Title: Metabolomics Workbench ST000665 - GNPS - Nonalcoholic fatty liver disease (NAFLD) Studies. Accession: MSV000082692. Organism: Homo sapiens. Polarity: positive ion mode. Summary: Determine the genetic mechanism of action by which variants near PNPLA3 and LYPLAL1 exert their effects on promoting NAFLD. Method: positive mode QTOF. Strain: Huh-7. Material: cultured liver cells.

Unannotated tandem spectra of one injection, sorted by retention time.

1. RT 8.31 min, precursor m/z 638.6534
	621.5422 8
	603.5328 100
	593.5967 33
	341.3052 20
	339.2890 96
	337.2736 7
	327.3372 4
	313.2737 9
	310.3103 8
	309.3256 4

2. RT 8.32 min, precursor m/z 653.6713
	636.5607 11
	618.5515 100
	354.3080 31
	353.3044 25
	340.2926 31
	339.2891 30
	327.2858 5

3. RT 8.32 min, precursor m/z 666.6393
	666.6339 100
	649.5659 12
	648.6249 6
	631.5551 35
	393.3262 3
	392.3234 3
	367.3104 5
	366.3083 5
	365.3007 4
	364.2939 2
	342.3086 2
	341.2966 7
	340.2928 9
	339.2899 6
	315.2790 3
	314.2769 5
	313.2717 4
	311.2942 25

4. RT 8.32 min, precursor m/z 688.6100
	671.5574 43
	653.5485 36
	494.5662 27
	389.3034 8
	387.2878 18
	365.3037 12
	363.2874 6
	341.3042 100
	339.2888 58
	315.2668 6
	313.2500 13
	295.2400 7

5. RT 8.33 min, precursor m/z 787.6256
	787.6229 100
	593.5964 7
	195.0359 69
	184.0727 15
	116.9675 5

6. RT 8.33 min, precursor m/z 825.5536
	825.5617 63
	807.6862 5
	766.6017 22
	684.6005 15
	642.6077 13
	631.5245 100
	217.0176 40
	184.0732 17

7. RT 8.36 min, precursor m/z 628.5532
	611.5512 7
	593.5378 100
	592.5338 4
	523.4695 10
	383.3135 8
	355.2835 14
	343.3083 6
	342.3100 10
	341.2981 13
	340.2940 11
	339.2895 6
	329.2957 11
	328.2919 13
	327.2879 12
	326.2780 5
	262.2535 6

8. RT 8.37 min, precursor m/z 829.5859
	237.0845 5
	196.0400 5
	195.0360 100
	184.0726 47
	116.9681 6

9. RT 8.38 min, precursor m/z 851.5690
	851.5786 44
	792.6168 9
	710.6109 25
	657.5411 100
	656.5876 5
	615.5800 5
	217.0174 22

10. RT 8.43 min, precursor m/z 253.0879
	253.0916 9
	195.0365 100
	134.9788 6
	116.9683 74
	59.0633 44

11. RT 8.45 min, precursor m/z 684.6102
	684.6204 100
	682.4099 2
	666.6346 23
	649.5575 2
	648.6226 17
	630.6177 1
	605.5447 2
	563.4594 2
	517.4572 1
	411.3260 2
	384.3870 1
	368.3950 1
	339.2844 4
	316.2869 2
	280.2634 2
	88.0768 19
	62.0615 1
	59.0625 1

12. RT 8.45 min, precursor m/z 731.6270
	731.6237 100
	722.9489 1
	695.5258 2
	671.4470 1
	646.5746 1
	646.5432 9
	590.5195 1
	573.4879 1
	537.5944 2
	537.4684 1
	195.0365 4
	185.0758 1
	184.0726 9
	133.0839 1
	59.0629 19

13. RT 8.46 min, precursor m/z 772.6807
	772.6704 100
	770.1194 2
	712.5266 3
	712.4886 2
	668.5404 5
	631.5775 4
	631.5491 13
	630.5525 1
	629.5620 1
	516.3887 1
	481.4059 1
	456.2821 2
	425.3249 2
	341.2994 2
	313.2764 2
	184.0745 14
	100.1131 26
	83.0879 2

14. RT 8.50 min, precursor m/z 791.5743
	774.6149 5
	731.6061 6
	650.6138 9
	606.5485 13
	518.3727 4
	195.0363 100
	185.0764 6
	184.0736 31
	116.9670 8

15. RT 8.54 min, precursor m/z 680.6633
	680.6602 100
	663.5790 4
	663.4506 12
	662.6445 2
	645.5693 6
	607.3907 4
	604.5969 5
	603.5341 3
	575.4988 21
	551.3311 3
	495.2613 3
	409.3306 19
	381.2986 24
	378.3064 1
	343.3134 1
	342.3070 2
	341.3027 2
	59.0631 22

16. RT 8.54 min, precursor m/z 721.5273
	661.5048 28
	622.6115 29
	604.6001 100
	586.5927 9
	321.2114 15
	264.2682 15
	236.2368 9

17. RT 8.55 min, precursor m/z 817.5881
	817.5776 6
	195.0367 100
	185.0769 10
	184.0740 45
	116.9685 5

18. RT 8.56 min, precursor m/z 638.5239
	621.5444 8
	603.5321 84
	339.2884 100

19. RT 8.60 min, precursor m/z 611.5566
	611.5509 87
	594.5976 36
	594.5134 5
	593.5480 60
	576.5088 100
	566.5898 6
	355.3264 9
	355.0673 5
	341.3053 8
	340.2915 42
	339.2918 41
	327.2888 23
	314.2752 8
	313.2724 20
	312.2615 29
	311.2571 35
	310.3297 5
	135.1191 4

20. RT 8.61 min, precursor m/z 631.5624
	613.6078 37
	601.6073 10
	596.5596 11
	293.2825 4
	281.2676 12
	280.2642 16
	265.2715 22
	264.2672 30
	263.2564 73
	262.2536 100
	251.2570 6
	250.2515 8

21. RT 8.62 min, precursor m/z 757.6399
	757.6368 100
	698.4791 6
	698.4611 5
	697.5555 4
	672.6151 9
	672.5590 27
	616.6180 7
	616.5299 9
	552.5073 4
	524.4719 11
	503.1083 11
	429.0794 6
	415.0354 6
	355.0684 5
	341.0193 10
	281.0499 13
	184.0735 10
	59.0626 13

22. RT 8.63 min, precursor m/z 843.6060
	196.0391 11
	195.0360 100
	184.0733 16
	116.9686 5

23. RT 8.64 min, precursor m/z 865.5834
	671.6102 100
	671.5424 8
	670.6115 13
	217.0176 17

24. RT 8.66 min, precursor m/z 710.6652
	710.6589 100
	692.6278 2
	675.5779 7
	675.5463 2
	649.6257 3
	647.6409 1
	631.6249 13
	628.6050 2
	605.5964 6
	545.5003 2
	529.4614 5
	473.3949 2
	262.2511 1
	257.2278 3
	100.1131 23
	88.0770 6
	83.0882 2
	59.0624 7

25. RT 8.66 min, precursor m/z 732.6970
	732.6929 79
	633.6370 66
	632.6306 11
	615.6205 13
	267.2866 5
	266.2839 5
	184.0734 100
	59.0632 8

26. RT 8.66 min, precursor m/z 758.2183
	758.2181 100
	755.8100 1
	741.1762 1
	503.1073 14
	429.0889 9
	415.0371 6
	400.9864 1
	359.0308 1
	355.0729 6
	341.0157 7
	326.9654 2
	299.0581 2
	281.0527 16
	267.0023 2
	221.0841 3
	207.0350 2
	184.0736 6
	147.0653 2

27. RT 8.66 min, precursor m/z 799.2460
	799.2474 10
	605.0733 31
	587.0574 5
	411.0468 100
	217.0186 58

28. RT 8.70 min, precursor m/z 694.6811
	694.6746 100
	677.5946 8
	676.6534 14
	659.5873 52
	657.5837 3
	649.6324 3
	631.6213 7
	618.6163 4
	579.5336 36
	575.5010 5
	423.3541 9
	395.3282 12
	394.3376 7
	393.3330 4
	341.2961 6
	340.2925 11
	339.2911 7
	59.0626 12

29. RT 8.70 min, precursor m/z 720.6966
	720.7032 100
	703.6102 4
	644.6345 4
	621.6287 78
	579.5347 7
	423.3620 4
	355.3683 5
	338.3407 7
	337.3595 5
	327.3356 4
	310.3096 7
	309.3275 4
	184.0717 3
	59.0628 10

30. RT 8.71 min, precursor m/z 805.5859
	805.5763 100
	747.6684 9
	747.6459 14
	746.5964 29
	746.4811 17
	745.5224 27
	723.5822 24
	685.6322 15
	664.6203 12
	663.6092 19
	660.5768 14
	659.5833 11
	622.4678 9
	577.4965 13
	432.3408 9
	195.0352 55
	185.0743 12
	184.0728 23
